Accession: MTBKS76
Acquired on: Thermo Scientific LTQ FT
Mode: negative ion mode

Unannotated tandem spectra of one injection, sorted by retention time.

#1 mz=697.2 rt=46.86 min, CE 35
mass=599.3;height=999
mass=593.1;height=774
mass=347.9;height=717
mass=618.9;height=582
mass=652.9;height=559
mass=649.9;height=427
mass=641.0;height=287
mass=650.9;height=283
mass=640.3;height=249
mass=594.0;height=234
mass=620.1;height=219
mass=206.9;height=185
mass=628.6;height=169
mass=601.3;height=166
mass=600.3;height=165
mass=652.0;height=154
mass=654.2;height=135
mass=303.9;height=130
mass=560.5;height=114
mass=487.3;height=114
mass=556.0;height=113
mass=671.9;height=108
mass=329.8;height=102
mass=582.8;height=96
mass=460.0;height=93
mass=629.7;height=90
mass=608.1;height=87
mass=649.0;height=86
mass=415.8;height=85
mass=347.3;height=84
mass=638.9;height=81
mass=489.3;height=80
mass=349.0;height=78
mass=679.0;height=78
mass=687.3;height=74
mass=635.2;height=71

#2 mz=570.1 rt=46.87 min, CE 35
mass=347.8;height=999
mass=348.9;height=245
mass=525.2;height=238
mass=207.0;height=174
mass=304.2;height=144
mass=526.4;height=82
mass=349.7;height=69
mass=305.1;height=41
mass=502.8;height=40
mass=523.4;height=36

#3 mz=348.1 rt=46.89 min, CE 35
mass=304.0;height=999
mass=207.0;height=959
mass=290.9;height=233
mass=305.1;height=41

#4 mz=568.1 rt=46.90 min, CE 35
mass=347.8;height=999
mass=207.0;height=195
mass=304.0;height=153
mass=523.0;height=56
mass=522.1;height=49
mass=218.8;height=45

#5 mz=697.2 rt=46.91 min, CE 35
mass=347.8;height=999
mass=599.4;height=743
mass=593.0;height=657
mass=618.9;height=581
mass=601.4;height=352
mass=594.0;height=308
mass=640.7;height=279
mass=654.1;height=267
mass=600.5;height=245
mass=538.1;height=224
mass=304.1;height=186
mass=652.5;height=185
mass=493.8;height=170
mass=206.9;height=157
mass=581.9;height=147
mass=649.7;height=133
mass=583.0;height=133
mass=629.8;height=130
mass=639.0;height=117
mass=614.0;height=112
mass=260.4;height=111
mass=414.9;height=109
mass=665.1;height=104
mass=679.1;height=101
mass=574.8;height=98
mass=651.4;height=94
mass=287.1;height=93
mass=445.1;height=89
mass=402.6;height=84
mass=653.2;height=80
mass=331.3;height=76
mass=609.8;height=73
mass=664.0;height=73
mass=576.0;height=73
mass=585.8;height=67
mass=459.8;height=67

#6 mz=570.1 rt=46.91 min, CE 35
mass=347.8;height=999
mass=525.0;height=390
mass=348.8;height=294
mass=207.1;height=244
mass=304.1;height=226
mass=432.8;height=92
mass=502.9;height=86
mass=219.0;height=64
mass=221.0;height=49
mass=349.6;height=47
mass=484.6;height=45
mass=526.2;height=45
mass=306.1;height=45
mass=500.6;height=39
mass=522.7;height=37
mass=208.0;height=36
mass=523.6;height=35
mass=541.8;height=35
mass=305.2;height=33

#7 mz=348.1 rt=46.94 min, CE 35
mass=304.0;height=999
mass=207.0;height=982
mass=290.8;height=265
mass=305.0;height=47
mass=208.1;height=35

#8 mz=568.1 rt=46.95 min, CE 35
mass=347.9;height=999
mass=207.1;height=125
mass=304.1;height=123
mass=521.6;height=70
mass=508.8;height=41
mass=348.9;height=39
mass=525.1;height=35

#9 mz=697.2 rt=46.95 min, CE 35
mass=599.3;height=999
mass=593.1;height=688
mass=348.0;height=666
mass=619.0;height=641
mass=640.8;height=488
mass=653.0;height=401
mass=538.0;height=375
mass=650.0;height=326
mass=594.2;height=306
mass=541.0;height=258
mass=651.6;height=226
mass=207.0;height=218
mass=637.7;height=202
mass=638.7;height=200
mass=415.2;height=170
mass=620.0;height=166
mass=600.3;height=164
mass=601.3;height=163
mass=304.1;height=160
mass=654.0;height=153
mass=459.7;height=151
mass=494.2;height=149
mass=628.6;height=149
mass=331.2;height=137
mass=515.3;height=119
mass=640.1;height=118
mass=549.9;height=114
mass=635.2;height=113
mass=652.3;height=107
mass=614.0;height=106
mass=577.0;height=103
mass=478.3;height=93
mass=542.2;height=93
mass=538.9;height=84
mass=574.9;height=76
mass=677.6;height=71

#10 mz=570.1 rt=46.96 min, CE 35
mass=347.9;height=999
mass=525.2;height=348
mass=304.0;height=172
mass=349.0;height=169
mass=207.1;height=146
mass=502.7;height=78
mass=526.3;height=65
mass=500.7;height=54
mass=416.8;height=53
mass=305.2;height=51
mass=349.9;height=50
mass=523.9;height=45
mass=511.1;height=42
mass=409.1;height=36

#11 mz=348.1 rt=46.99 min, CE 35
mass=304.0;height=999
mass=206.9;height=938
mass=290.8;height=237
mass=305.1;height=61
mass=208.1;height=41

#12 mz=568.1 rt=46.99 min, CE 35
mass=348.0;height=999
mass=207.0;height=251
mass=304.0;height=131
mass=349.0;height=45
mass=520.9;height=44
mass=521.7;height=43
mass=218.8;height=42
mass=498.8;height=37

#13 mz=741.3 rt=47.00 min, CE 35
mass=696.9;height=999
mass=492.7;height=87
mass=535.0;height=73
mass=694.6;height=56
mass=576.5;height=38
mass=415.0;height=38
mass=331.1;height=31
mass=697.6;height=31

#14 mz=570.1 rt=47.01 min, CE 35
mass=347.8;height=999
mass=348.9;height=317
mass=207.1;height=213
mass=525.0;height=211
mass=526.1;height=104
mass=304.0;height=100
mass=502.9;height=67
mass=524.0;height=66
mass=502.0;height=62
mass=432.6;height=53
mass=349.8;height=48
mass=434.9;height=43
mass=484.7;height=40
mass=457.6;height=32
mass=409.3;height=32
mass=500.8;height=31
mass=552.6;height=30

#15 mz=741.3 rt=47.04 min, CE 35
mass=697.0;height=999
mass=694.9;height=93
mass=576.7;height=75
mass=492.8;height=52
mass=535.1;height=46
mass=693.5;height=31

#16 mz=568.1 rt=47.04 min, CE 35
mass=347.8;height=999
mass=207.1;height=197
mass=304.0;height=153
mass=521.8;height=82
mass=349.0;height=68
mass=498.8;height=52
mass=219.0;height=51
mass=522.9;height=50
mass=549.9;height=46

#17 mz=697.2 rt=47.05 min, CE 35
mass=599.4;height=999
mass=593.1;height=598
mass=619.0;height=568
mass=347.9;height=543
mass=650.9;height=387
mass=640.7;height=352
mass=537.9;height=340
mass=600.4;height=315
mass=304.1;height=293
mass=594.1;height=271
mass=503.8;height=251
mass=653.0;height=243
mass=207.1;height=240
mass=331.2;height=218
mass=575.0;height=205
mass=638.6;height=198
mass=582.1;height=176
mass=628.9;height=144
mass=415.1;height=142
mass=654.0;height=139
mass=601.3;height=131
mass=576.0;height=131
mass=649.2;height=112
mass=629.8;height=112
mass=474.8;height=112
mass=651.9;height=88
mass=620.0;height=76
mass=560.6;height=73
mass=561.8;height=68
mass=581.0;height=66
mass=627.8;height=65
mass=457.0;height=63
mass=385.0;height=62
mass=422.9;height=62
mass=218.8;height=57
mass=549.3;height=53

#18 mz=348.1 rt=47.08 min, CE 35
mass=304.0;height=999
mass=207.0;height=932
mass=291.0;height=252
mass=305.0;height=45

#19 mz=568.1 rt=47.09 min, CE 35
mass=347.9;height=999
mass=304.0;height=147
mass=207.0;height=145
mass=521.9;height=53
mass=521.1;height=51
mass=500.6;height=44
mass=348.9;height=42
mass=508.7;height=41
mass=499.6;height=36
mass=219.1;height=36

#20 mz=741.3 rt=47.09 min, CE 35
mass=696.9;height=999
mass=576.7;height=65
mass=492.8;height=62
mass=331.2;height=56
mass=671.6;height=51
mass=697.6;height=49
mass=672.6;height=44
mass=693.5;height=37
mass=673.8;height=31
mass=695.5;height=31

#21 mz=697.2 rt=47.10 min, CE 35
mass=593.0;height=999
mass=347.7;height=752
mass=599.4;height=733
mass=619.1;height=498
mass=331.0;height=420
mass=620.1;height=404
mass=653.0;height=380
mass=538.0;height=302
mass=654.0;height=301
mass=649.9;height=252
mass=640.8;height=245
mass=601.0;height=200
mass=303.9;height=198
mass=594.0;height=197
mass=415.1;height=195
mass=629.8;height=190
mass=540.6;height=146
mass=581.9;height=123
mass=534.9;height=114
mass=515.2;height=114
mass=446.1;height=109
mass=679.6;height=107
mass=651.7;height=105
mass=207.3;height=103
mass=305.1;height=102
mass=539.0;height=99
mass=602.4;height=99
mass=494.2;height=97
mass=628.5;height=97
mass=639.4;height=96
mass=663.0;height=96
mass=636.5;height=88
mass=601.8;height=87
mass=640.1;height=86
mass=650.7;height=84
mass=460.1;height=80

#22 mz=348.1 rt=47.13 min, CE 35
mass=304.0;height=999
mass=207.0;height=914
mass=290.8;height=248
mass=305.0;height=34

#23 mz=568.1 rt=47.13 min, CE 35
mass=347.8;height=999
mass=304.1;height=161
mass=206.9;height=118
mass=219.1;height=67
mass=500.3;height=54
mass=521.9;height=51
mass=501.0;height=46
mass=432.8;height=41
mass=549.3;height=38
mass=508.7;height=34

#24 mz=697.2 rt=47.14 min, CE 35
mass=347.9;height=999
mass=599.4;height=737
mass=593.1;height=610
mass=619.1;height=407
mass=640.8;height=376
mass=304.1;height=314
mass=537.4;height=267
mass=601.3;height=265
mass=538.2;height=260
mass=653.0;height=258
mass=600.3;height=239
mass=638.7;height=212
mass=594.2;height=210
mass=207.1;height=208
mass=653.9;height=194
mass=331.2;height=166
mass=677.7;height=149
mass=549.4;height=117
mass=639.8;height=117
mass=582.2;height=111
mass=649.2;height=91
mass=542.1;height=86
mass=619.8;height=82
mass=622.6;height=80
mass=556.2;height=78
mass=612.2;height=77
mass=494.3;height=74
mass=628.2;height=73
mass=652.1;height=71
mass=629.6;height=60
mass=695.3;height=56
mass=655.1;height=51
mass=541.2;height=51
mass=620.5;height=50
mass=403.2;height=50
mass=289.0;height=49

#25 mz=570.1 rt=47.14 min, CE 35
mass=347.8;height=999
mass=348.9;height=313
mass=525.0;height=239
mass=206.9;height=188
mass=304.0;height=164
mass=502.8;height=117
mass=523.8;height=103
mass=349.8;height=87
mass=434.3;height=77
mass=500.7;height=65
mass=522.2;height=52
mass=208.1;height=50
mass=305.1;height=50
mass=501.8;height=38
mass=392.3;height=34
mass=523.0;height=31

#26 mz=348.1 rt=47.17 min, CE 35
mass=304.0;height=999
mass=207.0;height=920
mass=290.9;height=239
mass=305.1;height=54
mass=208.1;height=32
mass=278.9;height=30

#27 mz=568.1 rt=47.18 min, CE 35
mass=347.8;height=999
mass=207.1;height=228
mass=304.1;height=185
mass=521.1;height=83
mass=348.9;height=59
mass=521.8;height=55
mass=498.9;height=49
mass=500.5;height=46
mass=432.8;height=31

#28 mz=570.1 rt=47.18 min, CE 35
mass=347.8;height=999
mass=348.8;height=457
mass=207.0;height=306
mass=304.0;height=254
mass=525.1;height=166
mass=500.7;height=119
mass=526.1;height=77
mass=208.2;height=73
mass=522.6;height=59
mass=305.1;height=53
mass=416.8;height=49
mass=349.6;height=49
mass=510.6;height=46
mass=524.4;height=42
mass=434.7;height=40
mass=433.0;height=38
mass=409.4;height=35
mass=432.2;height=34
mass=503.0;height=34
mass=219.0;height=33

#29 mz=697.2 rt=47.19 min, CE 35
mass=347.8;height=999
mass=599.1;height=994
mass=593.0;height=761
mass=537.9;height=673
mass=653.1;height=633
mass=619.1;height=606
mass=640.8;height=446
mass=620.1;height=337
mass=594.1;height=281
mass=638.5;height=278
mass=206.9;height=267
mass=649.7;height=264
mass=601.4;height=260
mass=600.5;height=186
mass=461.0;height=166
mass=651.4;height=152
mass=560.8;height=130
mass=674.4;height=126
mass=270.3;height=119
mass=582.2;height=101
mass=549.3;height=99
mass=575.0;height=98
mass=304.0;height=98
mass=664.2;height=93
mass=514.8;height=93
mass=547.0;height=87
mass=583.0;height=82
mass=387.2;height=80
mass=670.4;height=80
mass=479.8;height=77
mass=652.0;height=75
mass=545.0;height=74
mass=535.0;height=70
mass=655.0;height=68
mass=542.5;height=65
mass=409.1;height=65

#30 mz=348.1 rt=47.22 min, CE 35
mass=304.0;height=999
mass=207.0;height=914
mass=290.9;height=245
mass=305.0;height=68
mass=208.1;height=46
